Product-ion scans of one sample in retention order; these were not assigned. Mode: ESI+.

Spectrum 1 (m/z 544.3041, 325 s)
{"msms": [[162.1125, 1.000], [544.3033, 0.165], [506.3285, 0.159], [507.3309, 0.094], [163.1151, 0.075], [485.2319, 0.049], [175.1465, 0.042], [486.2287, 0.040], [126.0209, 0.035], [162.0200, 0.030], [121.1003, 0.028], [201.1643, 0.026], [341.1894, 0.026], [147.1178, 0.024]]}

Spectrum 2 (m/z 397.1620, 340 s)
{"msms": [[397.1625, 1.000], [216.0740, 0.161], [395.2886, 0.051], [201.0475, 0.049], [217.0800, 0.047], [381.3217, 0.046], [394.2856, 0.039], [147.1171, 0.035]]}

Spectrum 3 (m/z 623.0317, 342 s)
{"msms": [[623.0289, 1.000], [477.9855, 0.625], [540.0068, 0.520], [558.0134, 0.401], [331.9513, 0.385], [413.9768, 0.352], [393.9728, 0.344], [455.9883, 0.271], [475.9903, 0.266], [397.1670, 0.252], [288.9259, 0.249], [287.9483, 0.230], [416.9619, 0.226], [353.9582, 0.223]]}

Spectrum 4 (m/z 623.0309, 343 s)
{"msms": [[623.0287, 1.000], [540.0056, 0.736], [558.0203, 0.328], [415.9779, 0.323], [413.9804, 0.293], [477.9905, 0.291], [393.9694, 0.286], [455.9839, 0.279], [307.2435, 0.260], [268.2622, 0.258], [352.9452, 0.258], [269.9359, 0.248], [475.9957, 0.234], [331.9627, 0.227]]}

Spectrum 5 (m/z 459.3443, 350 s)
{"msms": [[459.3441, 1.000], [385.3361, 0.093], [457.3249, 0.093], [442.3541, 0.065], [355.2606, 0.059], [107.0828, 0.057], [165.0909, 0.057], [105.0725, 0.055]]}

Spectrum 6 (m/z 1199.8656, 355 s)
{"msms": [[415.2830, 1.000], [807.5743, 0.328], [416.2855, 0.247], [433.2920, 0.170], [808.5783, 0.137], [357.2783, 0.063], [434.2950, 0.046], [809.5794, 0.042], [417.2864, 0.037]]}

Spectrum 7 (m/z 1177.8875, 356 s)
{"msms": [[357.2813, 1.000], [358.2844, 0.764], [785.5952, 0.717], [786.5981, 0.628], [375.2901, 0.385], [787.5999, 0.289], [339.2684, 0.161], [359.2859, 0.147], [393.3000, 0.089], [749.5709, 0.086], [376.2928, 0.080], [357.9019, 0.070], [767.5811, 0.059], [750.5734, 0.050]]}

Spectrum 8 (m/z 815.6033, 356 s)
{"msms": [[369.2799, 1.000], [387.2899, 0.703], [370.2819, 0.237], [405.3001, 0.219], [388.2933, 0.200], [357.2780, 0.139], [423.3105, 0.128], [337.2532, 0.098], [406.3025, 0.062], [319.2413, 0.042], [213.1637, 0.036], [259.1703, 0.035], [424.3124, 0.035], [371.2844, 0.034]]}

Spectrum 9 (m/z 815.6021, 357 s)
{"msms": [[369.2791, 1.000], [387.2886, 0.618], [388.2906, 0.322], [370.2810, 0.260], [357.2768, 0.227], [405.2994, 0.202], [459.3466, 0.133], [355.2630, 0.119], [371.2851, 0.116], [337.2543, 0.110], [339.2696, 0.094], [445.2909, 0.086], [426.3276, 0.076], [227.1765, 0.076]]}

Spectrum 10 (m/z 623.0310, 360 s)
{"msms": [[540.0048, 1.000], [477.9888, 0.890], [623.0299, 0.809], [475.9916, 0.663], [165.0911, 0.661], [558.0164, 0.620], [393.9803, 0.558], [289.9441, 0.380], [540.9998, 0.356], [415.9651, 0.340], [413.9733, 0.291], [177.1127, 0.275], [245.9398, 0.261], [478.0655, 0.259]]}

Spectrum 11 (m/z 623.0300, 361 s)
{"msms": [[623.0288, 1.000], [165.0913, 0.725], [477.9851, 0.513], [558.0159, 0.475], [540.0093, 0.443], [393.9701, 0.292], [475.9889, 0.286], [455.9857, 0.263], [413.9780, 0.252], [478.9839, 0.237], [391.9781, 0.225], [476.0316, 0.216], [541.0052, 0.216], [166.0955, 0.200]]}

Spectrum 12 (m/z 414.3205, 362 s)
{"msms": [[414.3203, 1.000], [164.0361, 0.154], [109.1009, 0.121], [412.3004, 0.121], [397.3032, 0.103], [162.1154, 0.099], [357.2778, 0.080], [358.2776, 0.074], [249.1857, 0.064], [122.0297, 0.061], [95.0840, 0.059], [135.1170, 0.055]]}

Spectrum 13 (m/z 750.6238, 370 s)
{"msms": [[282.2797, 1.000], [300.2901, 0.869], [283.2820, 0.177], [301.2927, 0.169], [252.2684, 0.068], [750.6260, 0.040], [264.2677, 0.035], [284.2834, 0.021]]}

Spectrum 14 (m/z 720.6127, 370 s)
{"msms": [[282.2785, 1.000], [300.2894, 0.823], [283.2823, 0.315], [301.2916, 0.257], [284.2871, 0.135], [252.2681, 0.123], [413.2680, 0.070], [306.2780, 0.058], [302.2966, 0.054], [307.2831, 0.042], [138.1370, 0.039]]}

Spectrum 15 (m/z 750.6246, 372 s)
{"msms": [[282.2794, 1.000], [300.2892, 0.830], [301.2932, 0.192], [283.2831, 0.169], [252.2661, 0.102], [750.6234, 0.049], [284.2842, 0.038], [253.2724, 0.037], [149.1315, 0.030], [211.2067, 0.029], [264.2670, 0.027], [415.3204, 0.021]]}

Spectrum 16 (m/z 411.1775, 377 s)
{"msms": [[411.1778, 1.000], [409.3427, 0.185], [216.0748, 0.180], [217.0773, 0.140], [138.0228, 0.114], [359.1680, 0.105], [346.3122, 0.086], [282.2684, 0.065], [175.1493, 0.063], [350.1738, 0.061], [120.9953, 0.058], [136.1176, 0.056], [123.1147, 0.054], [201.0476, 0.052]]}

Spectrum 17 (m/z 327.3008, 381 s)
{"msms": [[327.2995, 1.000], [145.1333, 0.677], [128.1071, 0.432], [285.2854, 0.251], [309.2911, 0.078], [309.1452, 0.063], [269.2678, 0.061], [268.2655, 0.061], [151.0745, 0.057], [117.0730, 0.045], [183.1684, 0.036], [189.0876, 0.034], [286.2943, 0.034]]}

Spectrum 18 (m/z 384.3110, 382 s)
{"msms": [[384.3104, 1.000], [325.2319, 0.127], [129.1002, 0.109], [130.0839, 0.094], [223.2058, 0.061], [382.2941, 0.044]]}

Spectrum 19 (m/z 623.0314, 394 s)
{"msms": [[623.0304, 1.000], [540.0030, 0.751], [393.9680, 0.634], [455.9860, 0.542], [351.9620, 0.379], [331.9532, 0.366], [415.9665, 0.366], [541.0007, 0.344], [165.0912, 0.328], [413.9795, 0.323], [477.9919, 0.306], [247.9337, 0.295], [558.0142, 0.274], [292.9205, 0.241]]}

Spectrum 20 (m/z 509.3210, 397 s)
{"msms": [[337.2744, 1.000], [509.3228, 0.270], [338.2773, 0.154], [155.0103, 0.110], [173.0225, 0.105], [263.2379, 0.102], [473.2683, 0.084], [247.0617, 0.071], [98.9835, 0.068], [339.2845, 0.062], [123.1179, 0.051], [135.1185, 0.044], [184.0727, 0.042], [121.1011, 0.041]]}

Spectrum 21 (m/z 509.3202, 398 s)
{"msms": [[337.2733, 1.000], [338.2766, 0.259], [473.2646, 0.128], [509.3203, 0.112], [155.0101, 0.080], [98.9836, 0.070], [263.2349, 0.064], [109.1014, 0.057], [229.0419, 0.049], [247.0627, 0.045], [95.0843, 0.040], [245.2249, 0.038], [474.2632, 0.037], [173.0190, 0.036]]}

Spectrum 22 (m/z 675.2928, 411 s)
{"msms": [[349.1410, 1.000], [350.1446, 0.224], [367.1518, 0.103], [351.1483, 0.093], [351.3031, 0.034], [363.2907, 0.031], [368.1531, 0.029], [349.2329, 0.021], [390.1595, 0.020]]}

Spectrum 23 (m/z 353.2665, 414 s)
{"msms": [[353.2661, 1.000], [351.2508, 0.189]]}

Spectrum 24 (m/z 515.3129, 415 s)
{"msms": [[459.2471, 1.000], [313.2733, 0.371], [515.3098, 0.344], [104.1066, 0.342], [146.9823, 0.180], [460.2549, 0.101], [478.3321, 0.093], [415.2206, 0.060], [479.3356, 0.043], [240.0995, 0.043], [198.9673, 0.039], [334.9623, 0.033], [162.9429, 0.033], [163.0116, 0.033]]}

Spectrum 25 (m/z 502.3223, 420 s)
{"msms": [[502.3215, 1.000], [413.2674, 0.577], [414.2672, 0.244], [500.3677, 0.240], [499.3474, 0.147], [201.1683, 0.143]]}

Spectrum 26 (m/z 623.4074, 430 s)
{"msms": [[165.0908, 1.000], [427.3555, 0.557], [540.0082, 0.338], [393.9664, 0.199], [166.0944, 0.165], [309.9452, 0.164], [558.0201, 0.158], [289.9468, 0.157], [428.3588, 0.156], [245.9388, 0.153], [133.0874, 0.144], [191.1074, 0.140], [623.4100, 0.140], [352.9462, 0.134]]}

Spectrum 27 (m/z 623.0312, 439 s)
{"msms": [[623.0278, 1.000], [620.3155, 0.806], [540.0030, 0.740], [475.9901, 0.688], [184.0736, 0.615], [477.9890, 0.507], [558.0093, 0.494], [413.9736, 0.434], [619.3007, 0.385], [621.3118, 0.352], [455.9908, 0.349], [387.7711, 0.339], [269.9372, 0.322], [395.9740, 0.316]]}

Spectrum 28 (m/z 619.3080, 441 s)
{"msms": [[619.3096, 1.000], [540.0030, 0.157], [558.0229, 0.119], [140.0703, 0.115], [594.3226, 0.105], [331.9667, 0.103], [289.9431, 0.099], [477.9907, 0.097], [475.9919, 0.095], [393.9750, 0.087], [455.9899, 0.081], [413.9700, 0.080], [254.9288, 0.079], [617.4985, 0.079]]}

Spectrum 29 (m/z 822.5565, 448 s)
{"msms": [[822.5570, 1.000], [413.2664, 0.233], [356.2667, 0.221], [341.3069, 0.208], [355.2627, 0.185], [526.3102, 0.096], [431.2745, 0.092], [414.2647, 0.091], [342.3047, 0.083], [801.5759, 0.042], [159.1159, 0.042], [765.5536, 0.038], [247.1688, 0.036], [357.3142, 0.035]]}

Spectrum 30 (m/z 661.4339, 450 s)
{"msms": [[229.1557, 1.000], [342.2408, 0.662], [343.2414, 0.143], [361.1783, 0.132], [230.1587, 0.120], [661.4428, 0.117], [155.0122, 0.087], [389.1862, 0.077], [343.1645, 0.070], [362.1826, 0.068], [267.0524, 0.067], [183.1454, 0.065], [363.1727, 0.064], [166.0916, 0.053]]}

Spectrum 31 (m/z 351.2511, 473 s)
{"msms": [[351.2504, 1.000], [120.0803, 0.088], [349.2681, 0.085]]}

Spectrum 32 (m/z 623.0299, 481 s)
{"msms": [[623.0300, 1.000], [540.0026, 0.881], [477.9910, 0.810], [475.9922, 0.560], [393.9744, 0.470], [287.9491, 0.410], [558.0181, 0.395], [331.9497, 0.373], [455.9839, 0.355], [413.9806, 0.336], [309.9525, 0.302], [289.9450, 0.265], [324.3011, 0.261], [206.9740, 0.250]]}

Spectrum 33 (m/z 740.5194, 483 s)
{"msms": [[306.2783, 1.000], [319.2237, 0.692], [307.2833, 0.208], [324.2896, 0.175], [320.2290, 0.155], [337.2785, 0.103], [183.0442, 0.090], [737.5112, 0.086], [308.2868, 0.083], [722.4556, 0.060], [433.2256, 0.054], [325.2935, 0.053], [283.2606, 0.046], [738.5067, 0.046]]}

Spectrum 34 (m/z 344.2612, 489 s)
{"msms": [[344.2606, 1.000], [240.2383, 0.087], [327.2391, 0.075], [298.2522, 0.071], [328.2365, 0.056]]}

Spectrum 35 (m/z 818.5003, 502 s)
{"msms": [[283.2630, 1.000], [284.2669, 0.101], [311.2988, 0.092], [133.0858, 0.088], [177.1100, 0.083], [816.5137, 0.083], [437.2332, 0.081], [131.0719, 0.079], [816.0260, 0.063], [554.5441, 0.058], [113.0635, 0.054], [265.1600, 0.054], [137.0632, 0.050]]}

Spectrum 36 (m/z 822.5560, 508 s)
{"msms": [[822.5562, 1.000], [431.2747, 0.242], [356.2657, 0.188], [355.2613, 0.168], [357.2699, 0.119], [413.2663, 0.105], [818.6060, 0.083], [818.9962, 0.051], [432.2835, 0.047], [747.5521, 0.045], [283.2668, 0.041], [414.2783, 0.040], [820.6108, 0.034], [819.6227, 0.032]]}

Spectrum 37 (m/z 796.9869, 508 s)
{"msms": [[355.2646, 1.000], [781.5617, 0.171], [356.2667, 0.157], [763.5501, 0.138], [373.2737, 0.082], [727.5298, 0.077], [745.5393, 0.075], [764.5529, 0.059], [337.2523, 0.056], [782.5630, 0.056], [746.5410, 0.037], [353.2486, 0.032], [245.1541, 0.028], [728.5327, 0.022]]}

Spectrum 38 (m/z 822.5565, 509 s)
{"msms": [[822.5562, 1.000], [356.2661, 0.168], [355.2628, 0.113], [431.2766, 0.105], [413.2618, 0.084], [357.2709, 0.075], [802.6030, 0.037], [818.4902, 0.036], [819.6094, 0.036], [283.2614, 0.032], [133.0892, 0.031], [432.2795, 0.029], [819.4899, 0.028], [449.2769, 0.026]]}

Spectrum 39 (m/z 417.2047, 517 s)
{"msms": [[417.2054, 1.000], [297.1653, 0.379], [343.1695, 0.224], [299.1609, 0.190], [325.1600, 0.162], [188.0709, 0.151], [399.1967, 0.118], [326.1640, 0.106], [300.1651, 0.104], [345.1692, 0.099], [189.0777, 0.089], [401.1972, 0.087], [200.0615, 0.081], [327.1630, 0.081]]}

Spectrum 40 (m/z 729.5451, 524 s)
{"msms": [[377.2665, 1.000], [378.2673, 0.264], [357.2802, 0.200], [373.2749, 0.136], [355.2642, 0.110], [184.0744, 0.105], [358.2760, 0.079], [357.2444, 0.075], [375.2474, 0.071], [711.5344, 0.063], [379.2742, 0.060], [161.1364, 0.056], [215.1788, 0.056], [356.2675, 0.056]]}

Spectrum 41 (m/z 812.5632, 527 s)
{"msms": [[552.5341, 1.000], [553.5383, 0.492], [326.3063, 0.106], [554.5380, 0.098], [348.2894, 0.093], [327.3085, 0.078], [491.4038, 0.077], [812.5629, 0.071], [367.3015, 0.060], [308.2881, 0.057], [534.5228, 0.057], [184.0743, 0.053], [311.2993, 0.046], [483.3472, 0.044]]}

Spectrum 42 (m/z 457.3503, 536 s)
{"msms": [[457.3507, 1.000], [229.2166, 0.266], [211.2053, 0.261], [115.0363, 0.081], [230.2210, 0.060], [212.2119, 0.057], [103.0770, 0.048], [247.2247, 0.039], [193.1945, 0.037], [335.3408, 0.037], [454.3849, 0.036], [109.1061, 0.035], [159.1413, 0.034], [125.1318, 0.033]]}

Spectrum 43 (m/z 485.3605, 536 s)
{"msms": [[485.3599, 1.000], [297.2784, 0.172], [483.3453, 0.051], [163.1510, 0.047], [341.1420, 0.046], [208.1301, 0.045], [153.1286, 0.045], [298.2840, 0.043], [211.2043, 0.040], [111.1159, 0.039], [483.3003, 0.038]]}

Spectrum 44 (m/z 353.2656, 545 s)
{"msms": [[353.2651, 1.000], [121.0998, 0.132], [184.0729, 0.109], [331.2967, 0.101], [109.1037, 0.089], [105.0701, 0.083], [149.0200, 0.082], [119.0866, 0.081], [163.1090, 0.076], [313.2055, 0.064], [112.0278, 0.059], [206.1648, 0.051], [95.0863, 0.049], [159.0913, 0.046]]}

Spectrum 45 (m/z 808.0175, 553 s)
{"msms": [[311.2944, 1.000], [184.0743, 0.508], [312.2967, 0.411], [808.0189, 0.268], [353.2655, 0.247], [133.0858, 0.214], [177.1105, 0.200], [475.2767, 0.142], [552.5325, 0.130], [333.2419, 0.126], [476.2769, 0.115], [806.0308, 0.114], [354.2701, 0.110], [481.2691, 0.109]]}

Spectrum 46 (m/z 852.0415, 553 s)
{"msms": [[311.2935, 1.000], [312.2956, 0.273], [177.1109, 0.148], [526.4838, 0.120], [133.0862, 0.112], [490.4537, 0.110], [327.2097, 0.094], [852.0373, 0.093], [393.2082, 0.089], [199.1000, 0.082], [844.0275, 0.080], [849.5670, 0.080], [204.0886, 0.076], [287.1489, 0.073]]}

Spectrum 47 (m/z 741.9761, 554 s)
{"msms": [[306.2783, 1.000], [311.2945, 0.370], [308.2938, 0.234], [307.2793, 0.159], [337.2708, 0.113], [309.2982, 0.088], [312.2947, 0.087], [741.9767, 0.062], [177.1101, 0.056], [133.0859, 0.056], [413.2623, 0.047], [243.1215, 0.045], [217.1041, 0.041], [733.4696, 0.035]]}

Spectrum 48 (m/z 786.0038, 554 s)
{"msms": [[184.0733, 1.000], [311.2934, 0.393], [785.9941, 0.116], [133.0859, 0.096], [185.0763, 0.078], [312.2957, 0.058], [481.2588, 0.049], [313.3020, 0.042], [777.9911, 0.042], [783.5580, 0.042], [774.9994, 0.038], [783.5179, 0.036], [393.2066, 0.035], [784.0285, 0.034]]}

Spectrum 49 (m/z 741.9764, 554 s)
{"msms": [[306.2784, 1.000], [308.2932, 0.516], [311.2945, 0.360], [307.2820, 0.221], [741.9750, 0.128], [309.2976, 0.067], [312.3000, 0.064], [133.0865, 0.064], [177.1132, 0.049], [324.2905, 0.047], [730.9878, 0.046], [267.2634, 0.042], [722.5171, 0.040], [739.4995, 0.039]]}

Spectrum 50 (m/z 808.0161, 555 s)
{"msms": [[311.2935, 1.000], [184.0731, 0.568], [353.2651, 0.390], [177.1123, 0.198], [312.2974, 0.195], [808.0192, 0.195], [133.0868, 0.142], [243.1195, 0.128], [146.9802, 0.119], [331.1767, 0.115], [552.5264, 0.115], [113.0588, 0.106], [475.2816, 0.100], [623.5173, 0.100]]}

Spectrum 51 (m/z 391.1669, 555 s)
{"msms": [[391.1674, 1.000], [149.0235, 0.066], [158.9852, 0.061], [131.0853, 0.060], [171.0209, 0.055], [183.0242, 0.045], [373.1516, 0.042], [187.0161, 0.041], [175.0182, 0.039], [199.0121, 0.039], [217.0094, 0.038], [143.0871, 0.036], [197.0178, 0.036], [142.9937, 0.035]]}

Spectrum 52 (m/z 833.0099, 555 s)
{"msms": [[311.2929, 1.000], [833.0073, 0.300], [830.5197, 0.210], [133.0849, 0.182], [312.2989, 0.151], [830.0283, 0.121], [313.3044, 0.101], [822.0184, 0.097], [491.4037, 0.090], [177.1120, 0.086], [349.1707, 0.081], [305.1640, 0.079], [213.1233, 0.077], [393.2114, 0.073]]}

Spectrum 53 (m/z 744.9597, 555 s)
{"msms": [[306.2784, 1.000], [308.2940, 0.707], [311.2931, 0.684], [744.9567, 0.560], [307.2823, 0.534], [312.2976, 0.326], [309.2954, 0.203], [133.0836, 0.169], [313.2796, 0.165], [437.2333, 0.156], [310.2959, 0.119], [525.2945, 0.106], [337.2718, 0.103], [741.9758, 0.103]]}

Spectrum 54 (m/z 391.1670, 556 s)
{"msms": [[391.1690, 1.000], [131.0808, 0.071], [166.0872, 0.062], [157.0040, 0.057], [161.0073, 0.055], [158.9865, 0.053], [169.0040, 0.051], [119.0866, 0.049], [105.0691, 0.049], [143.0847, 0.045], [144.9909, 0.045], [239.0571, 0.045], [163.0124, 0.041], [239.2370, 0.041]]}

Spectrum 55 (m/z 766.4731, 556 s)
{"msms": [[311.2943, 1.000], [184.0711, 0.409], [766.4694, 0.401], [763.9889, 0.276], [133.0849, 0.246], [312.2979, 0.185], [177.1118, 0.156], [764.4919, 0.135], [457.2344, 0.131], [337.2776, 0.122], [353.2624, 0.120], [261.1331, 0.111], [283.1732, 0.109], [305.1509, 0.106]]}

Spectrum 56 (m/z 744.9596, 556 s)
{"msms": [[308.2935, 1.000], [306.2786, 0.738], [311.2937, 0.714], [307.2817, 0.303], [309.2980, 0.200], [337.2711, 0.189], [312.2944, 0.179], [744.9657, 0.171], [741.9880, 0.153], [742.9746, 0.140], [133.0860, 0.129], [742.4760, 0.110], [305.1634, 0.100], [733.4669, 0.098]]}

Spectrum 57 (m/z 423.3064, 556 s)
{"msms": [[423.3086, 1.000], [155.0113, 0.134], [187.1457, 0.129], [123.1229, 0.104], [335.2552, 0.102], [219.1777, 0.099], [149.1317, 0.097], [177.1626, 0.088], [229.1936, 0.087], [135.1197, 0.082], [133.1003, 0.080], [161.1333, 0.073], [407.3705, 0.069], [189.1686, 0.065]]}

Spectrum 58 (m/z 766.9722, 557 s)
{"msms": [[311.2935, 1.000], [184.0731, 0.596], [766.9706, 0.453], [764.4941, 0.259], [763.9851, 0.250], [312.2949, 0.232], [133.0860, 0.186], [764.9966, 0.145], [756.4784, 0.118], [481.2628, 0.101], [458.2356, 0.097], [287.1498, 0.084], [177.1104, 0.079], [525.2906, 0.073]]}

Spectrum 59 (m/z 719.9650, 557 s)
{"msms": [[311.2928, 1.000], [306.2785, 0.676], [184.0736, 0.409], [307.2807, 0.220], [719.9588, 0.171], [308.0896, 0.132], [312.2989, 0.130], [711.4419, 0.123], [717.4936, 0.119], [379.2836, 0.116], [133.0856, 0.115], [177.1119, 0.112], [380.2834, 0.099], [711.9613, 0.098]]}

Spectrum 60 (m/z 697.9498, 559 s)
{"msms": [[311.2939, 1.000], [312.2996, 0.320], [689.4335, 0.289], [697.9492, 0.276], [133.0857, 0.173], [243.1221, 0.172], [687.9482, 0.159], [686.9592, 0.141], [689.9420, 0.124], [184.0705, 0.122], [166.0903, 0.105], [565.2977, 0.104], [553.5345, 0.103], [306.2650, 0.097]]}

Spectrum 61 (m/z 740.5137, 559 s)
{"msms": [[306.2795, 1.000], [311.2957, 0.519], [308.2927, 0.454], [307.2831, 0.272], [380.2846, 0.208], [312.2963, 0.156], [379.2814, 0.154], [309.2977, 0.108], [133.0865, 0.093], [381.2865, 0.082], [733.9646, 0.077], [393.2042, 0.049], [433.2352, 0.049], [737.3191, 0.046]]}

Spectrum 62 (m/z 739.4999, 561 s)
{"msms": [[306.2801, 1.000], [379.2835, 0.488], [307.2828, 0.311], [308.2941, 0.292], [311.2961, 0.286], [380.2849, 0.207], [433.2315, 0.100], [337.2729, 0.086], [312.2976, 0.082], [309.2986, 0.073], [133.0863, 0.057], [339.2937, 0.055], [381.2900, 0.046], [730.9887, 0.045]]}

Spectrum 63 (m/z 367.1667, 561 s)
{"msms": [[367.1684, 1.000], [349.1560, 0.084], [321.1635, 0.064], [173.0027, 0.054], [351.1551, 0.050], [142.9925, 0.046], [187.0148, 0.046], [323.1605, 0.042], [171.1157, 0.040], [213.0708, 0.039], [191.0479, 0.037], [201.1651, 0.036], [123.0780, 0.036], [147.1154, 0.036]]}

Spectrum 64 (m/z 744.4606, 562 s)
{"msms": [[306.2782, 1.000], [308.2950, 0.798], [744.4542, 0.442], [311.2948, 0.367], [307.2827, 0.366], [309.2978, 0.161], [133.0856, 0.137], [312.2963, 0.125], [742.5259, 0.091], [337.2734, 0.085], [741.9788, 0.079], [310.3044, 0.059], [326.3026, 0.059], [393.2128, 0.056]]}

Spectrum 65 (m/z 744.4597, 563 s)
{"msms": [[306.2785, 1.000], [308.2938, 0.710], [311.2945, 0.515], [307.2807, 0.430], [309.2981, 0.315], [744.4563, 0.285], [312.2994, 0.191], [337.2757, 0.117], [741.9791, 0.110], [177.1126, 0.086], [133.0839, 0.061], [331.1756, 0.052], [733.9687, 0.051], [742.5250, 0.051]]}

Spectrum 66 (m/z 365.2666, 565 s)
{"msms": [[365.2660, 1.000], [363.2897, 0.067], [182.9963, 0.051], [189.0372, 0.051]]}

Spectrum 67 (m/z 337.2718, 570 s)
{"msms": [[337.2712, 1.000], [335.2550, 0.164], [335.1645, 0.083], [141.0159, 0.057], [143.0060, 0.037], [203.0250, 0.037]]}

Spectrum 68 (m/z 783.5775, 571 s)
{"msms": [[355.2638, 1.000], [184.0739, 0.470], [356.2676, 0.255], [373.2744, 0.203], [747.5541, 0.121], [357.2744, 0.098], [729.5428, 0.083], [730.5465, 0.064], [765.5654, 0.061], [748.5585, 0.059], [245.1538, 0.056], [213.1639, 0.048], [374.2781, 0.047], [783.5817, 0.046]]}

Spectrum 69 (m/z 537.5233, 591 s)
{"msms": [[264.2682, 1.000], [520.5071, 0.625], [521.5101, 0.226], [265.2725, 0.197], [537.5247, 0.162], [252.2684, 0.152], [282.2784, 0.128], [502.4925, 0.081], [490.4950, 0.073], [253.2721, 0.065], [256.2587, 0.054], [522.5219, 0.049], [236.2292, 0.037], [283.2912, 0.037]]}

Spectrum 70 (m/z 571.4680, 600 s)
{"msms": [[571.4697, 1.000], [569.5320, 0.182], [535.4119, 0.070], [317.2495, 0.055], [426.3397, 0.053], [550.4174, 0.050]]}

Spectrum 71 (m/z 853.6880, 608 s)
{"msms": [[495.3794, 1.000], [496.3831, 0.454], [381.2985, 0.104], [497.3875, 0.074], [379.2721, 0.044], [186.0762, 0.041], [377.2975, 0.033], [492.3991, 0.033], [673.5063, 0.029], [382.2976, 0.026]]}

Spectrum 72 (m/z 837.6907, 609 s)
{"msms": [[495.3802, 1.000], [365.3031, 0.482], [496.3848, 0.315], [363.2867, 0.188], [497.3860, 0.087], [366.3059, 0.081], [184.0726, 0.080], [364.2896, 0.079], [834.5989, 0.047], [577.5170, 0.038], [835.5923, 0.035], [313.2834, 0.028], [577.5733, 0.025], [185.0730, 0.025]]}

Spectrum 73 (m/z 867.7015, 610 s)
{"msms": [[495.3796, 1.000], [395.3122, 0.249], [496.3843, 0.234], [395.2747, 0.222], [396.3144, 0.071], [396.2788, 0.065], [497.3860, 0.064], [186.0756, 0.021]]}

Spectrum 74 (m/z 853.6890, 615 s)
{"msms": [[495.3824, 1.000], [496.3846, 0.282], [381.2980, 0.281], [382.3015, 0.058], [497.3870, 0.046]]}

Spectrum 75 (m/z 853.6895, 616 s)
{"msms": [[495.3820, 1.000], [381.2980, 0.300], [496.3844, 0.293], [382.3011, 0.061], [497.3882, 0.054]]}

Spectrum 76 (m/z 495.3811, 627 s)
{"msms": [[495.3810, 1.000], [475.4014, 0.072], [207.1026, 0.045], [166.0945, 0.036], [242.2890, 0.031], [492.3292, 0.025], [493.3418, 0.018]]}

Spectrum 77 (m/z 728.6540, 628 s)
{"msms": [[473.4005, 1.000], [207.1016, 0.730], [256.2649, 0.557], [184.0724, 0.336], [474.4017, 0.247], [257.2674, 0.162], [165.0892, 0.130], [208.1054, 0.127], [258.2757, 0.100], [209.1071, 0.081], [189.1324, 0.067], [195.1089, 0.066], [414.2924, 0.063], [337.2730, 0.058]]}

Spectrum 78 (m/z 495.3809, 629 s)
{"msms": [[495.3810, 1.000], [209.1081, 0.070], [165.0894, 0.053], [120.0805, 0.039], [208.1026, 0.039], [475.4073, 0.036], [242.2456, 0.036], [166.0943, 0.032], [207.0992, 0.027], [492.4110, 0.022], [313.8130, 0.022], [167.0982, 0.021], [242.2826, 0.021]]}

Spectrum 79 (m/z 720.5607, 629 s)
{"msms": [[184.0728, 1.000], [720.5564, 0.197], [185.0760, 0.117], [306.2771, 0.117], [282.2748, 0.065], [125.0005, 0.063], [307.2845, 0.055], [309.2936, 0.040], [308.2985, 0.036]]}

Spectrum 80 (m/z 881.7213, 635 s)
{"msms": [[495.3817, 1.000], [409.3293, 0.417], [496.3835, 0.377], [410.3324, 0.149], [497.3862, 0.053]]}

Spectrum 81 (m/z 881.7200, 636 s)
{"msms": [[495.3819, 1.000], [409.3289, 0.621], [496.3852, 0.381], [410.3320, 0.109], [497.3872, 0.074], [495.4495, 0.039], [496.4423, 0.035], [283.0203, 0.033]]}

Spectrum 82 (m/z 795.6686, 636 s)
{"msms": [[409.3279, 1.000], [184.0730, 0.550], [410.3332, 0.303], [792.5877, 0.155], [793.5820, 0.091], [413.2645, 0.081], [264.2606, 0.080], [791.5673, 0.079], [204.0863, 0.072], [323.1387, 0.055], [438.2766, 0.054]]}

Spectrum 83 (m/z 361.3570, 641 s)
{"msms": [[361.3556, 1.000], [123.0907, 0.217], [105.0721, 0.102], [149.1073, 0.076], [122.1007, 0.047]]}

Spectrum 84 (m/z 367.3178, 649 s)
{"msms": [[367.3186, 1.000], [365.3021, 0.319]]}

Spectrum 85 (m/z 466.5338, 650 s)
{"msms": [[466.5330, 1.000], [165.0893, 0.195], [368.3334, 0.052]]}

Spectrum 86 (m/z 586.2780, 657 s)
{"msms": [[299.1388, 1.000], [301.1545, 0.796], [586.2782, 0.308], [286.1300, 0.251], [584.2639, 0.186], [288.1461, 0.165], [300.1429, 0.157], [302.1581, 0.126], [271.1110, 0.071], [227.1165, 0.068], [287.1333, 0.051], [273.1598, 0.048], [285.2443, 0.048], [175.1468, 0.044]]}

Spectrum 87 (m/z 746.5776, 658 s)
{"msms": [[184.0727, 1.000], [746.5727, 0.113], [362.3452, 0.083], [302.2084, 0.062], [117.0917, 0.053], [215.1466, 0.052], [125.0003, 0.049], [165.0876, 0.046], [163.1115, 0.045], [307.2792, 0.045], [185.0766, 0.043], [306.2773, 0.038], [309.2979, 0.035], [308.2904, 0.035]]}

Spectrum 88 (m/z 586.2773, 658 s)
{"msms": [[299.1389, 1.000], [301.1538, 0.629], [586.2778, 0.310], [286.1303, 0.249], [300.1416, 0.240], [288.1456, 0.176], [302.1588, 0.154], [584.2621, 0.140], [211.0867, 0.062], [287.1346, 0.054], [271.1073, 0.052], [289.1502, 0.042], [273.1233, 0.032], [272.1110, 0.024]]}

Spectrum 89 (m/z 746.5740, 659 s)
{"msms": [[184.0728, 1.000], [308.2927, 0.166], [307.2871, 0.094], [185.0756, 0.090], [244.1664, 0.079], [412.2758, 0.079], [215.1463, 0.075], [302.2061, 0.071], [362.3473, 0.067], [337.2541, 0.063], [306.2790, 0.063], [309.2979, 0.062], [175.1322, 0.061], [319.2412, 0.061]]}

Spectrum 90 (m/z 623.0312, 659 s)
{"msms": [[623.0266, 1.000], [558.0123, 0.705], [477.9854, 0.660], [331.9540, 0.607], [413.9808, 0.594], [540.0030, 0.525], [311.9531, 0.467], [475.9946, 0.463], [393.9760, 0.459], [619.5150, 0.410], [291.9421, 0.361], [329.9563, 0.279], [290.9238, 0.271]]}

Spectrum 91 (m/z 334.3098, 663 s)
{"msms": [[334.3107, 1.000], [166.1183, 0.078], [287.2295, 0.060]]}

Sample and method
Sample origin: Homo sapiens
MS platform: maXis
Study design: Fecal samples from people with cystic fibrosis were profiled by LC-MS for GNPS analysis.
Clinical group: cystic fibrosis
Material: feces
Data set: CF Fecal study
